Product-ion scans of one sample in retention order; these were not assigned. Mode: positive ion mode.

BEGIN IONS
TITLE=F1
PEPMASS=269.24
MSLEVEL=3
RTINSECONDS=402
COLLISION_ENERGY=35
130.164 7
185.229 10
196.220 3
212.510 25
213.186 100
253.401 9
END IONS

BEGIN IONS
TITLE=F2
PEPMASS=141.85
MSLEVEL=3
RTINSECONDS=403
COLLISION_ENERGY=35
97.860 100
113.902 6
END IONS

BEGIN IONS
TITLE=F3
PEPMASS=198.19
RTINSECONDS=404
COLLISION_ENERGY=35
68.960 48
70.953 6
72.036 11
78.993 12
80.983 43
82.952 69
85.976 16
90.914 14
92.919 21
95.051 58
96.957 87
99.929 22
106.991 89
112.975 8
113.972 23
121.081 65
123.146 10
124.114 19
125.052 6
127.849 38
151.940 11
156.851 100
161.977 5
162.819 7
170.012 15
174.836 6
180.120 81
181.073 38
END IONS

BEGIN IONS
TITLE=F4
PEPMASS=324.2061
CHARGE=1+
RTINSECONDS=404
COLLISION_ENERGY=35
212.828 2
268.216 21
269.193 100
END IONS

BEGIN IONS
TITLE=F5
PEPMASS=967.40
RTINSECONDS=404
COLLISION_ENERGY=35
751.563 77
903.766 100
925.792 44
END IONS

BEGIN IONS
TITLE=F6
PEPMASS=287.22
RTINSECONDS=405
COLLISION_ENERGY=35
110.870 16
124.894 30
148.184 27
167.050 28
199.066 100
211.030 19
216.977 26
225.119 49
242.157 62
258.953 32
263.941 27
268.326 35
269.255 13
270.150 24
270.997 23
END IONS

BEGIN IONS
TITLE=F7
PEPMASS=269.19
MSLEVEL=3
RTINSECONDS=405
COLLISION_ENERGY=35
119.955 3
166.642 2
212.071 19
213.084 100
END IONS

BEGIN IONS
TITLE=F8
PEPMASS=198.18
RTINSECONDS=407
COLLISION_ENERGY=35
70.028 9
71.005 19
71.945 18
81.000 56
82.919 36
86.069 12
93.055 27
95.012 49
96.905 100
99.967 29
107.012 65
108.985 22
109.846 7
110.944 59
113.988 43
121.093 68
123.966 14
125.160 18
128.146 17
135.126 18
142.117 14
152.079 11
156.055 29
156.945 99
163.027 18
170.220 23
180.123 70
181.178 21
END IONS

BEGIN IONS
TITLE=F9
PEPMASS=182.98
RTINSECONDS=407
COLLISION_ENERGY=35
141.834 100
END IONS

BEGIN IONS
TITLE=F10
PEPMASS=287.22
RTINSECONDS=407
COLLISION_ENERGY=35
189.112 100
224.979 8
227.100 23
239.726 11
246.131 55
END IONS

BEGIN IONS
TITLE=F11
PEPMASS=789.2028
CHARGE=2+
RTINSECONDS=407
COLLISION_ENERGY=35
302.250 18
572.934 15
630.605 13
657.365 7
675.529 100
691.496 13
699.049 14
725.834 33
729.438 18
748.222 35
771.553 78
772.629 5
1047.612 17
1166.285 17
1340.246 18
END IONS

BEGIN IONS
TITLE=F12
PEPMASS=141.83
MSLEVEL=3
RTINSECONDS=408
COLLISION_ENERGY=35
97.863 100
113.905 7
END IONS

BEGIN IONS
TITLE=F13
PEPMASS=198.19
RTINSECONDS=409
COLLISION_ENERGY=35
70.904 19
78.927 22
81.054 16
83.030 100
87.877 16
93.064 55
97.091 83
98.032 4
100.012 52
110.947 35
121.004 63
122.953 12
124.009 7
127.155 40
129.131 5
129.959 5
135.161 13
136.034 23
142.180 3
152.109 19
168.928 16
170.009 39
180.085 67
181.081 45
196.146 25
END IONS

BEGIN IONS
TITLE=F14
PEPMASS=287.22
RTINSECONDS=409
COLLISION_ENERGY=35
124.961 38
132.113 22
173.213 17
175.016 42
198.873 19
223.055 29
224.977 93
226.023 61
244.122 42
245.852 96
259.168 100
266.986 53
269.109 98
270.109 79
END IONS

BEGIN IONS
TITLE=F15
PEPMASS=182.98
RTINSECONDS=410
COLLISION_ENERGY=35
141.836 100
165.013 2
END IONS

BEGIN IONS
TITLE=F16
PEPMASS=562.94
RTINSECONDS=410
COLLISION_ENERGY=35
339.304 14
431.460 14
503.126 40
518.271 27
521.327 22
530.422 100
544.484 22
END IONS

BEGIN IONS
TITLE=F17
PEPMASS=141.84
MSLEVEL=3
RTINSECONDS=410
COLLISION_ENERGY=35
97.891 100
113.999 6
END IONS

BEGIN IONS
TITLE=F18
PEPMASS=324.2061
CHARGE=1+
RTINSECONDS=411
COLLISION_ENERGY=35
212.086 3
268.168 100
END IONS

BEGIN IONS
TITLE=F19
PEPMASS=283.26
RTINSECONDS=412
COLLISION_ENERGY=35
106.899 6
121.059 3
122.985 5
135.130 6
148.968 10
151.012 3
155.062 2
163.211 7
170.792 3
177.107 7
179.077 3
191.071 4
199.021 5
222.920 3
237.045 6
242.033 26
247.235 25
254.985 8
265.294 100
266.280 5
268.104 3
END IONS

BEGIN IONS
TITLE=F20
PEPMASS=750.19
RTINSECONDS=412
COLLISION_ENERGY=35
535.226 19
672.529 40
690.295 100
707.440 42
715.472 91
END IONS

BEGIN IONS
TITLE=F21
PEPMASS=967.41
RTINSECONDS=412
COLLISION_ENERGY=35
593.717 27
669.418 100
821.627 46
911.194 84
929.898 44
942.299 49
957.831 26
END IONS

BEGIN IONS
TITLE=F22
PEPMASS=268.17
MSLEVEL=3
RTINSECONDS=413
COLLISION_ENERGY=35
212.060 100
252.109 3
END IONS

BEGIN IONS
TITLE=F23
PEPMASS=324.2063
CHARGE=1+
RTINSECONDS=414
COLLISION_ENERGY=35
212.169 3
268.196 100
END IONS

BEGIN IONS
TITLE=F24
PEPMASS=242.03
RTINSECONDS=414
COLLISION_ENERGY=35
84.895 2
150.010 5
156.140 3
200.859 100
205.205 5
224.283 21
225.172 4
END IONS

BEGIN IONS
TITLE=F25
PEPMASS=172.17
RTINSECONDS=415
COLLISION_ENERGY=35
88.042 13
104.995 6
112.934 20
125.983 40
132.051 9
148.960 60
151.826 11
154.059 100
155.034 19
161.038 5
END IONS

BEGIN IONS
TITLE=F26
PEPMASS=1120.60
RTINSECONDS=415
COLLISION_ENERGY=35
539.851 100
743.862 16
790.409 26
973.460 13
990.058 13
1066.575 19
END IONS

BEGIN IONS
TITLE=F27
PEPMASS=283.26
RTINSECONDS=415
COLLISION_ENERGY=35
94.941 5
96.996 4
109.090 5
111.011 2
121.060 5
122.891 4
134.996 2
137.125 3
149.121 5
151.003 7
155.143 2
165.022 6
191.060 4
195.061 3
213.131 4
223.162 6
240.902 3
242.017 21
242.815 5
265.216 100
END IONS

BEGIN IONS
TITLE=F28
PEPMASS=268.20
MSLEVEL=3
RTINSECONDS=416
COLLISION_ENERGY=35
212.039 100
252.147 5
END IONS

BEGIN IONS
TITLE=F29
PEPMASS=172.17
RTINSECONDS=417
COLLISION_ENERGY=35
88.966 2
90.013 3
114.889 4
125.963 11
127.055 2
129.863 4
130.921 100
148.950 6
154.014 20
155.008 7
END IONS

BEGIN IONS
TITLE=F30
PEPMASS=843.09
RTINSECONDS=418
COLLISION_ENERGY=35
503.470 46
701.892 22
713.325 100
721.840 27
788.716 58
818.465 31
824.888 23
END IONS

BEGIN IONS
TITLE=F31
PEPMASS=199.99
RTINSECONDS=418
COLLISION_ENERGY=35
126.009 2
129.119 2
158.882 100
180.841 4
182.132 18
183.128 3
END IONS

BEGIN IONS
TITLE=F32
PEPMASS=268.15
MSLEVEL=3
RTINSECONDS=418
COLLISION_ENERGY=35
212.027 100
252.162 8
END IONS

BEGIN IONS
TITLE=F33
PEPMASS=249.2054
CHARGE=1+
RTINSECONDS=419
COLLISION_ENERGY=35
116.863 11
121.121 2
158.929 3
172.851 100
174.787 11
193.019 4
202.921 4
208.096 4
220.890 5
231.028 12
END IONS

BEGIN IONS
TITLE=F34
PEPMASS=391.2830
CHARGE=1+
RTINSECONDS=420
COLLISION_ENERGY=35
149.046 76
149.872 19
166.962 21
168.157 14
260.738 22
280.024 100
333.173 7
345.926 20
355.820 6
364.037 5
368.780 17
369.880 18
374.961 59
END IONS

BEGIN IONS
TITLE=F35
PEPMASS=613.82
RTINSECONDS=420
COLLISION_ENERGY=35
221.004 52
277.036 43
308.679 37
327.214 21
500.536 18
551.714 22
554.133 30
559.323 35
595.874 100
END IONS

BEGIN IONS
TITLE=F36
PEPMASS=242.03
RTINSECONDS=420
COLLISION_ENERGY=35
96.881 4
157.034 4
159.930 7
165.154 9
194.170 18
196.940 16
200.869 100
223.156 7
224.221 5
224.950 11
227.250 16
END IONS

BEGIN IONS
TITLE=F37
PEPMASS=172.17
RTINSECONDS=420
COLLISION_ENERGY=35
73.928 8
113.093 32
116.081 12
126.072 100
129.128 21
132.002 11
136.040 13
142.092 9
144.079 35
147.955 23
148.896 8
153.941 72
154.889 37
156.002 5
END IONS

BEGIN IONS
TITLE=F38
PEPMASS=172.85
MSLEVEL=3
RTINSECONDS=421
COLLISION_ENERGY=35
115.038 71
116.754 100
END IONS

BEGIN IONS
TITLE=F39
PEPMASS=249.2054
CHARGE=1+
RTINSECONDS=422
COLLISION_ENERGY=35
100.860 9
116.879 9
158.990 6
172.904 100
174.903 10
191.138 2
202.944 3
204.978 4
221.031 5
231.059 7
END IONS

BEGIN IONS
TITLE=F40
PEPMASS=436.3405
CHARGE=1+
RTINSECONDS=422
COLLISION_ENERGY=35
278.975 2
391.077 100
END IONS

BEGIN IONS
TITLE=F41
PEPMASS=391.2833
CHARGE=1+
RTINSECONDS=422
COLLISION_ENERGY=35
113.892 4
149.000 100
150.075 13
167.066 27
167.963 20
258.922 3
259.853 3
260.926 9
262.319 12
278.863 27
279.863 65
328.389 7
334.852 3
351.120 7
368.797 6
373.915 10
381.032 21
END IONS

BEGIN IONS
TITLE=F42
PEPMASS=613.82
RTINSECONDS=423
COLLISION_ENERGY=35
358.391 34
385.267 18
525.953 46
540.099 16
567.994 100
585.053 55
591.774 50
592.638 33
END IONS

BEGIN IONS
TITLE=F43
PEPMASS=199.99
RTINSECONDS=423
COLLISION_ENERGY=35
83.883 4
112.001 3
115.948 3
121.853 2
123.009 4
154.200 8
158.864 100
163.924 2
176.802 6
182.076 27
183.015 5
188.114 6
END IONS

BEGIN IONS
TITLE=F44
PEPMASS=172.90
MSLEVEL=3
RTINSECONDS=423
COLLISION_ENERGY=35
58.985 29
97.080 15
114.047 18
114.789 21
116.938 100
END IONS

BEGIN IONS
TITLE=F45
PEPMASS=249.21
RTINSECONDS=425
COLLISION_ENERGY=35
116.893 8
133.028 2
156.852 2
158.899 7
172.928 100
174.850 4
202.904 5
220.823 8
231.015 14
END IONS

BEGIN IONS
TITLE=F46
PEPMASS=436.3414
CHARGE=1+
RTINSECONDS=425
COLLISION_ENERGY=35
391.056 100
415.731 3
END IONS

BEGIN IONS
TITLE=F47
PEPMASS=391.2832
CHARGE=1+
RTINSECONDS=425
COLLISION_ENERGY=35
148.945 100
150.072 75
167.071 71
167.879 18
216.839 6
259.298 20
280.276 23
286.063 10
328.756 7
333.249 11
345.982 21
347.701 10
350.736 8
373.848 18
END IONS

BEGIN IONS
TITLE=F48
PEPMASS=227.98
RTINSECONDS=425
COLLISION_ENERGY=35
86.059 4
107.050 2
155.845 6
183.980 4
187.009 100
205.023 3
210.225 15
210.880 3
END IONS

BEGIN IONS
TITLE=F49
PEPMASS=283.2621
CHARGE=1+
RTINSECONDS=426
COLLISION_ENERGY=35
93.124 10
108.992 2
127.072 2
132.882 2
135.084 5
137.096 2
148.956 10
155.028 2
163.025 3
165.045 2
167.032 4
168.941 5
171.027 5
177.139 2
185.194 6
198.038 3
205.107 3
212.999 3
225.108 7
236.906 8
241.954 22
247.206 38
265.217 100
266.219 3
272.208 4
END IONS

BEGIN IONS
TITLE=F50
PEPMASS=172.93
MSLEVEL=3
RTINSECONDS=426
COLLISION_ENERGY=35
58.856 23
98.640 15
114.916 100
116.750 53
END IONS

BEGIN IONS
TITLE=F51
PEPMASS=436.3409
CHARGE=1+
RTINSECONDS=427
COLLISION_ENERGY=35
260.093 4
279.206 3
341.025 3
349.037 2
353.421 3
391.188 100
403.870 3
417.152 10
END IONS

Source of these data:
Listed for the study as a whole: food metagenome, blank sample
Mass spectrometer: LTQ-FT (Thermo Fisher Scientific)
Sample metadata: food: Cheeses (processed); organism: food metagenome
Title: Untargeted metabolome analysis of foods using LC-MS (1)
